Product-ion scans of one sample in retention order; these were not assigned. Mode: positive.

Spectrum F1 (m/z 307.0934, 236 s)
strong (>30%): 307.0930
medium (5-30%): 263.0769 305.1626
weak (<5%): 89.0031 127.1087 139.9438 149.0519 151.1078 167.0762 171.0956 175.0262 180.0697 187.0249 189.1068 191.0984 191.1299 201.0919 208.1223 227.0670 228.1049 229.1474 231.1269 231.1787 235.0815 241.0767 245.0678 246.0685 249.1769 251.1617 263.2182 265.0791 283.1654 285.0562 290.2157 291.1939 298.1423

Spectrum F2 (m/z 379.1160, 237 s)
strong (>30%): 379.1140
medium (5-30%): 377.2252
weak (<5%): 95.0489 105.0646 118.9882 125.0553 147.1143 153.0889 161.0991 179.1028 187.0263 191.1030 200.1112 209.1041 217.0771 219.1046 223.0942 223.1418 229.1078 231.1607 233.1886 239.1224 241.1951 247.1441 257.1850 261.1914 285.1775 293.1375 305.1680 331.1459 335.2217 343.1903 355.1340 359.2244 361.1386 363.2466

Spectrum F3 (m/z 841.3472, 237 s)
strong (>30%): 841.3474
medium (5-30%): 781.3213 782.3282
weak (<5%): 149.0926 161.0936 165.0707 261.1269 279.1716 318.6746 335.2199 339.1945 340.1971 399.2216 421.2770 422.1882 449.2127 477.7516 487.7679 493.2793 496.2922 497.2103 541.2453 542.2587 545.3458 601.2567 603.2672 661.2720 721.2317 721.3027 722.3163 783.3271 837.3937 837.4819 839.3227 839.4032 839.4721

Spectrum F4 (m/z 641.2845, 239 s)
strong (>30%): 641.2866
medium (5-30%): 227.1244 230.2438 245.0708 325.1256 453.1794 454.1761 471.1784 623.3483 638.3825 639.3400 639.4170
weak (<5%): 123.1083 159.1342 171.0977 179.1124 224.1509 228.1277 259.0789 264.0854 318.0968 329.1905 331.1944 337.2503 351.2089 379.2137 388.2380 395.1877 416.1673 469.2504 470.2901 475.1890 477.2322 499.2559 637.3435 638.3482

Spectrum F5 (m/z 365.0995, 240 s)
strong (>30%): 365.1002
medium (5-30%): 153.0886 162.9828 180.9888 198.9978 237.0520 249.1450 255.0690 363.2127 363.2413
weak (<5%): 83.0443 97.0183 109.0588 133.0755 151.0727 152.9886 159.9638 163.1027 197.1011 203.1450 207.1682 211.1128 229.0531 233.1192 243.1069 245.0643 249.1026 256.0734 262.0560 263.0788 266.9917 267.1517 275.1966 363.1669 363.2876 363.3294

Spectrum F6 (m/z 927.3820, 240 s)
strong (>30%): 927.3835
medium (5-30%): 807.3391 867.3605 868.3640
weak (<5%): 169.0891 193.0985 195.1149 207.1151 247.0881 269.2637 295.1471 305.1972 357.1971 365.2160 366.2120 369.2110 372.3305 415.1927 437.1950 455.1692 509.2196 563.3232 563.3566 567.2599 627.2859 684.0714 687.2814 723.2969 747.3289 748.3231 767.5985 808.3531 869.3695 923.5655 924.5850 925.4636

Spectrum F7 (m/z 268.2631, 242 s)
strong (>30%): 268.2625
weak (<5%): 81.0651 95.0636 109.0942 111.1154 113.0575 121.0980 125.0930 131.0918 149.0874 151.0710 154.0825 157.0146 167.1415 183.0761 194.1559 197.0120 222.1514 229.0570 239.1284 244.0949 249.1430 249.1833 251.1962 255.1129 263.1671

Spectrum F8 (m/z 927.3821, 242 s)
strong (>30%): 927.3828
medium (5-30%): 807.3411 867.3615 868.3649
weak (<5%): 193.0968 197.1061 205.1027 229.1218 233.1198 287.1805 289.0887 305.1905 365.2147 397.1939 422.2300 425.2363 426.2384 436.4506 457.5128 485.2497 507.2330 517.3260 567.2680 583.3009 611.2838 613.2980 627.2800 684.4599 687.2969 747.3268 753.3660 808.3432 869.3677 911.2023 923.5214 925.5109

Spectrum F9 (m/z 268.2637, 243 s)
strong (>30%): 268.2618
medium (5-30%): 99.0298 105.0603 111.1061 125.0898 137.1321 139.0730 163.0712 171.0983 178.1724 204.1398 205.1826 207.0366 209.0423 209.1146 211.1024 214.0731 221.1552 221.1978 224.1673 238.0896 248.1304 249.1443 251.1998
weak (<5%): 161.1196 210.1628 243.0998 247.0890 249.1766 263.1053 266.1124

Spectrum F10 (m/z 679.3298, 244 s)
strong (>30%): 677.3840 679.3306
medium (5-30%): 123.1165 184.0699 335.2207 349.1382 351.1695 351.2166 363.1921 365.1359 365.2263 366.1397 367.1531 367.2038 381.1302 382.1413 424.2979 491.2167 643.3561 676.3660 676.4710 677.3037 677.4369
weak (<5%): 205.1217 209.1107 245.0662 305.1391 337.1089 337.2358 351.9580 362.1558 369.1624 438.2047 543.8201 657.3855 664.3481

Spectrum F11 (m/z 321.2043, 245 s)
strong (>30%): 321.2034
medium (5-30%): 133.0605 145.0770 165.0897 167.0273 169.1672 179.0410 193.0789 194.0830 213.1511 225.1235 241.1957 243.0523 266.0334 272.2194 275.1490 277.1399 302.2100 305.1866 319.1844
weak (<5%): 139.1081 147.1110 181.1244 265.0572

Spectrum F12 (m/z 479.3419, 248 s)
strong (>30%): 97.0584 99.0346 119.0829 139.0797 147.1081 154.0888 155.1468 163.0720 163.1068 169.0473 181.0836 183.0962 195.1731 197.0766 243.1785 267.1536 273.1841 275.2128 296.2584 305.2015 314.2625 317.2119 323.2185 423.2796 423.3275 425.3066 443.3044 445.3394 458.2615 460.3291 461.2747 461.3219 463.3017 463.3366 477.2909 479.3374

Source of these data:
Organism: Homo sapiens
Instrument: maXis
Clinical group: healthy
Material: skin
Data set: DrugMetabolism
